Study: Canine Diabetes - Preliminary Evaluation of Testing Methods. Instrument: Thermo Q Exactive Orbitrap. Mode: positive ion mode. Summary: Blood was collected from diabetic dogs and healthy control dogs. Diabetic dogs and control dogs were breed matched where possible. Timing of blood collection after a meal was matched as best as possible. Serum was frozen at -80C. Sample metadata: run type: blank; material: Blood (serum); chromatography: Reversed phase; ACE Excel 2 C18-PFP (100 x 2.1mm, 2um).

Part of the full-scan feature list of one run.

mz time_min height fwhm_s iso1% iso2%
92.5031 12.14 1.3e5 2 - -
110.9888 12.14 1.3e5 17 - -
88.5089 12.14 1.0e5 4 - -
84.0637 12.16 3.6e5 7 - -
94.0650 12.16 9.9e4 62 - -
97.0760 12.16 2.4e5 10 - -
216.0958 12.16 2.2e5 3 28 -
333.1663 12.16 1.8e5 2 24 -
83.5168 12.16 1.2e5 6 - -
171.1376 12.18 6.2e5 3 11 -
209.1531 12.18 2.8e5 3 16 -
153.1271 12.18 1.8e5 3 - -
99.0137 12.18 1.3e5 1 - -
84.0637 12.19 3.3e5 6 - -
186.2212 12.19 3.0e5 2 12 -
227.2000 12.19 1.9e5 2 - -
290.2681 12.19 1.6e5 3 - -
82.5371 12.20 1.7e5 38 - -
135.0801 12.20 9.1e4 6 - -
82.0220 12.20 2.8e5 1 - -
309.1685 12.20 1.3e5 3 22 -
70.0125 12.21 3.2e5 3 - -
91.0084 12.21 1.3e5 44 - -
89.0081 12.22 3.5e5 4 - -
82.0221 12.22 3.2e5 8 - -
102.0622 12.22 1.6e5 9 - -
92.5031 12.23 1.3e5 7 - -
73.5316 12.23 1.0e5 3 - -
77.9985 12.25 9.9e4 12 - -
70.0125 12.26 3.5e5 5 - -
376.2009 12.27 2.0e5 4 - -
73.5316 12.28 9.5e4 4 - -
99.0138 12.28 1.7e5 9 - -
540.4096 12.29 3.3e5 5 29 -
92.5031 12.30 1.3e5 3 - -
89.0081 12.30 3.5e5 4 - -
110.9901 12.31 1.4e5 6 - -
83.5168 12.31 1.0e5 3 - -
84.0637 12.32 3.7e5 3 - -
391.3048 12.32 1.9e5 2 24 -
89.0081 12.32 3.5e5 2 - -
413.2866 12.32 2.3e5 2 29 -
373.2937 12.32 1.6e5 2 25 -
235.6424 12.33 8.8e4 2 28 -
70.0124 12.34 3.0e5 2 - -
183.1740 12.34 1.9e5 6 - -
91.0084 12.34 1.5e5 7 - -
255.1948 12.34 9.3e4 3 - -
97.0760 12.34 2.6e5 52 - -
111.1164 12.35 1.8e5 2 14 -
327.0073 12.35 2.5e5 3 11 94
89.0081 12.35 3.9e5 3 - -
185.1531 12.35 1.9e5 5 12 -
83.5168 12.35 1.1e5 1 - -
84.0637 12.37 3.4e5 3 - -
82.0221 12.37 2.8e5 3 - -
92.5032 12.39 1.4e5 4 - -
172.0515 12.39 9.2e4 2 - -
70.0125 12.40 3.0e5 3 - -
177.0542 12.40 6.4e5 3 12 -
223.0959 12.40 6.0e5 3 15 -
84.0637 12.40 3.6e5 3 - -
149.0230 12.40 1.8e5 2 - -
89.0081 12.40 3.8e5 2 - -
359.2394 12.40 1.0e5 3 - -
163.1325 12.41 1.1e5 3 - -
82.0220 12.41 2.5e5 2 - -
89.0080 12.42 3.9e5 1 - -
272.2577 12.43 2.2e5 2 19 -
102.0623 12.43 1.5e5 3 - -
327.0071 12.43 9.5e4 2 - -
191.1426 12.44 2.4e5 2 - -
89.0081 12.44 3.7e5 2 - -
213.1479 12.45 1.4e5 3 - -
288.2890 12.46 1.6e5 2 21 -
92.5031 12.46 1.4e5 4 - -
73.5316 12.46 9.9e4 6 - -
82.0221 12.47 2.8e5 9 - -
110.9912 12.47 1.2e5 2 - -
83.5167 12.47 9.1e4 1 - -
103.0367 12.47 1.1e5 28 - -
92.5031 12.48 1.0e5 1 - -
278.2083 12.48 3.3e5 14 - -
111.0510 12.48 1.5e5 23 - -
288.2526 12.48 1.2e5 2 19 -
183.1376 12.48 9.3e4 5 - -
92.5031 12.49 1.3e5 2 - -
102.0626 12.49 1.1e5 3 - -
200.2006 12.50 1.2e5 5 - -
88.5089 12.50 9.4e4 15 - -
311.1846 12.50 1.5e5 2 - -
110.9892 12.51 1.5e5 18 - -
211.1687 12.52 1.1e5 12 - -
81.0447 12.52 1.0e5 140 - -
84.0637 12.52 4.6e5 7 - -
768.5370 12.52 3.6e5 2 42 10
419.3009 12.52 2.5e5 2 24 -
228.1196 12.53 5.2e5 2 30 -
257.6190 12.53 2.5e5 2 29 -
423.2955 12.53 1.9e5 3 27 -
